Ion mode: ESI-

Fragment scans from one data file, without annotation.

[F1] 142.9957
strong (>30%): 59.0109
medium (5-30%): 61.0150
weak (<5%): 60.9920

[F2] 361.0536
strong (>30%): 59.0109 89.0214 252.9664
medium (5-30%): 144.0391 161.0453 265.0707 270.9737 283.0761 301.2127
weak (<5%): 41.9955 43.0145 115.0144 147.0229 183.0245 188.0274 212.0733 216.9928 217.0073 240.0569 251.9588 255.0773 255.0907 273.0609 282.0691 283.2579 324.9864

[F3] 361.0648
strong (>30%): 59.0110 148.0370 180.0606 255.2344 283.2676
medium (5-30%): 44.9949 45.9914 61.9855 165.0692 217.1067 251.0979 265.1486 283.0811
weak (<5%): 91.0182 92.0437 96.9560 105.0176 217.0943 240.0636 255.0820 298.1503

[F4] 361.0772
strong (>30%): 59.0099 78.9570 96.9670 265.1508
medium (5-30%): 42.9980 61.9866 125.0214 137.0933 142.0290 149.0955 167.1068 193.0842 211.0938 222.9901 229.1051 237.0773 255.0886 280.9957 281.0663 282.9559 282.9700 317.0807 342.9610
weak (<5%): 42.0001 60.0143 67.0524 99.0378 108.0455 109.0262 113.0264 135.0231 139.1080 141.0209 145.0478 149.0544 154.9718

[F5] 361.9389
strong (>30%): 41.9956 59.0111 134.0421 243.0667 256.0761 266.0774 284.0881

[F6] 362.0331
strong (>30%): 59.0100
medium (5-30%): 141.0128

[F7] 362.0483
strong (>30%): 59.0121 105.9934 113.0282 143.0326 143.0394 149.0325 155.0228 180.0741 224.0520 224.0730 256.0403
medium (5-30%): 41.9947 61.9856 96.0410 98.0159 102.0032 135.0495 137.0246 144.0277 149.0428 155.0351 166.0570

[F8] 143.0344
strong (>30%): 59.0100
medium (5-30%): 44.9950 60.9878 61.0141 69.0303 80.9140 84.0188

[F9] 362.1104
strong (>30%): 59.0089 61.9867 168.0405
medium (5-30%): 41.9947 45.9905 60.0111 69.0046 96.9533 103.9751 121.0239 125.0294 132.9850 140.0447 147.0402 153.0463 154.9406 165.0585 166.0495 167.0526 189.0622 194.0428 211.0452 211.0553 213.0801 213.0944 213.1927 214.1094 232.1094 241.0713 242.0722 259.0796 262.0736 266.0840 284.0901 319.1079 362.1054

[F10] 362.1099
strong (>30%): 59.0099 61.9844 168.0423
medium (5-30%): 41.9965 45.9923 60.0154 124.0460 140.0446 147.0418 148.0473 153.0375 155.9410 165.0529 166.0548 167.0507 177.0647 189.0659 190.0453 193.0355 194.0427 198.1093 211.0450 219.0688 232.1071 232.1157 240.0658 255.0910 256.0936 258.9146 260.0898 266.0724 266.1571 275.1098 284.0900 319.0927 362.1105

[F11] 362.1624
strong (>30%): 61.9866 126.9014 277.1821
medium (5-30%): 45.9913 59.0098 79.9536 96.9558 168.0220 198.1071 258.9188 265.1414 299.0300 302.2557 326.1330

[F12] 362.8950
strong (>30%): 42.9970 59.0109 282.9629
medium (5-30%): 78.9545 96.9669 199.0898 224.9448 224.9869 238.8975 242.9567 260.9229 265.1461 266.9998 267.1328 267.1512 300.0062 300.9571 301.0667 303.2421 326.9572 339.1960 344.9279

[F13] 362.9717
strong (>30%): 59.0130 141.0173 180.9462 198.9610 262.9504 281.2424

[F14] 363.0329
strong (>30%): 96.9643 102.9974 193.0376
medium (5-30%): 59.0110 59.0186 60.0133 71.0096 78.9583 89.0229 132.0241 132.0305 158.9231 168.9858 171.0016 218.8800 290.9128

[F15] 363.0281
strong (>30%): 59.0131 135.0297 267.0734
medium (5-30%): 61.9844 100.9289 100.9346 128.0309 139.9865

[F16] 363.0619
strong (>30%): 59.0088 160.0392 319.0726
medium (5-30%): 113.0295 142.0474 161.0383 181.0258 205.0350 301.0596

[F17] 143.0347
strong (>30%): 40.9997
medium (5-30%): 44.9959 45.9895 55.0168 59.0100 67.0135

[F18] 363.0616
strong (>30%): 59.0111 319.0733
medium (5-30%): 42.9962 61.9867 144.0614 153.0465 159.0312 160.0378 174.0461 198.9518 259.9162 301.0603
weak (<5%): 145.0634 153.0309 174.0202 190.0379 199.9524 210.2004 216.8922 275.0754 282.9542 282.9637 300.9264 319.0508

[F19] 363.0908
strong (>30%): 59.0100 71.0085 83.0084 101.0194 113.0192 141.0112 153.0118 183.0231 243.0514
medium (5-30%): 58.0013 85.0248 99.0004 103.0046 112.0117 134.9973 137.0164 165.0244 301.0504

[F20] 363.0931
strong (>30%): 59.0131 78.9545 177.0889 239.0929 283.0787 327.0741 345.0819
medium (5-30%): 42.9970 96.9656 99.0057 111.0070 127.0375 127.0738 139.0369 139.0733 151.1136 153.0514 165.0529 165.0890 171.0639 183.0607 195.1053 221.0793 227.0583 253.0715 257.1004 265.0664 267.1399 282.9560 282.9654 301.0888 363.0909
weak (<5%): 55.0167 85.0260 99.0434 133.0998

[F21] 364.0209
strong (>30%): 61.9856
medium (5-30%): 59.0099 119.9766 147.0436 154.9475 165.0494 190.0512 197.9534 250.0254 268.0328 328.0062
weak (<5%): 42.0020 45.9924 103.0515 126.0307 133.9851 146.9636 179.9421 268.2396 309.9861 346.0080

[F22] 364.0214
strong (>30%): 61.9856
medium (5-30%): 59.0099 119.9766 147.0436 154.9475 165.0494 190.0512 197.9534 250.0254 268.0328 328.0062
weak (<5%): 42.0020 45.9924 103.0515 126.0307 133.9851 146.9636 179.9421 268.2396 309.9861 346.0080

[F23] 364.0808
strong (>30%): 78.9546 96.9643 128.0326 143.0425
medium (5-30%): 42.9971 59.0143 60.0154 61.9845 68.0117 90.9781 99.0519 146.0433 156.9361 174.9429 175.0487 179.0361 181.0788 210.0801 272.0792 300.9965

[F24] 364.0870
strong (>30%): 41.9965 60.0111 192.0507 236.0786

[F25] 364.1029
strong (>30%): 135.0298
medium (5-30%): 59.0100 61.9845 92.0209 164.0650 206.0792 255.2280
weak (<5%): 58.0269 86.0186 91.0571 96.9561 147.0403 327.9225

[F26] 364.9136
strong (>30%): 59.0131 78.9545 148.9569 148.9654 158.9213 238.9346 276.9045
medium (5-30%): 154.9684 208.9326

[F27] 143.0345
strong (>30%): 58.0033 59.0110
medium (5-30%): 40.9996 44.9968 45.9923 53.0368 55.0146 57.0319 60.9888 61.0151 65.9951 67.0157 69.0314 69.0360 80.9151 111.0056

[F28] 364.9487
strong (>30%): 59.0110 78.9533 96.9643 103.0073 168.9838 240.8642 256.8935

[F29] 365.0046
strong (>30%): 59.0090 92.9223
medium (5-30%): 135.0251 171.0056 269.2406
weak (<5%): 156.8941 283.2517 328.9196

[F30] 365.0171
strong (>30%): 59.0109 120.9744 147.0401 165.0511 191.0485 198.9554 251.0202 269.0283 328.9877
medium (5-30%): 42.9952 61.9844 72.9892 103.0543 119.0440 125.0355 136.9373 148.0456 154.9474 166.0548 172.9573 180.9409 190.0511 197.9514 225.0229 269.2423 269.2538 310.9798 311.0095 321.0909 347.0056
weak (<5%): 44.9958 76.9638 100.9275 112.9788 119.9719 119.9811

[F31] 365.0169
strong (>30%): 59.0109 120.9744 147.0401 165.0511 191.0485 198.9554 251.0202 269.0283 328.9877
medium (5-30%): 42.9952 61.9844 72.9892 103.0543 119.0440 125.0355 136.9373 148.0456 154.9474 166.0548 172.9573 180.9409 190.0511 197.9514 225.0229 269.2423 269.2538 310.9798 311.0095 321.0909 347.0056
weak (<5%): 44.9958 76.9638 100.9275 112.9788 119.9719 119.9811

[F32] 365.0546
strong (>30%): 59.0109 147.0655
medium (5-30%): 78.9557 233.0891
weak (<5%): 72.0025 96.9587 111.0040 119.0118 124.0194 132.0046 134.0223 222.0566 249.0101 251.0066 260.0806 263.0895 263.1009 267.0526 269.2029 283.2627 286.9274 305.2415

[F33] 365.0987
strong (>30%): 138.0544 182.0428
medium (5-30%): 108.0426

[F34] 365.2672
strong (>30%): 59.0111 269.2542 283.2586
medium (5-30%): 61.9845 80.9619 85.0248 135.9395 199.1694 248.0750 255.2213 305.2445

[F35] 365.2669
strong (>30%): 59.0100
medium (5-30%): 119.0121 141.0162 201.0073 201.0272 220.9484 227.0673 283.2564 302.9425 305.2374

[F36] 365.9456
strong (>30%): 59.0088 78.9595 96.9670 124.0710 168.0622 239.9940 275.9108

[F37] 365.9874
strong (>30%): 59.0110 60.0132 78.9533 96.9574 135.9753 153.9901 168.0604 212.9837 231.9746 239.9810 254.0210

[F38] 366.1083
strong (>30%): 59.0088 60.0165 104.0308 153.1018 168.0641 366.1129

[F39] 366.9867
strong (>30%): 59.0098
medium (5-30%): 89.0201 154.0248 197.0284
weak (<5%): 41.9964 61.9844 121.9965 150.0529 155.0276 165.0023 198.0321 283.2579

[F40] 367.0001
strong (>30%): 102.9989 193.0299
medium (5-30%): 59.0111 89.0203
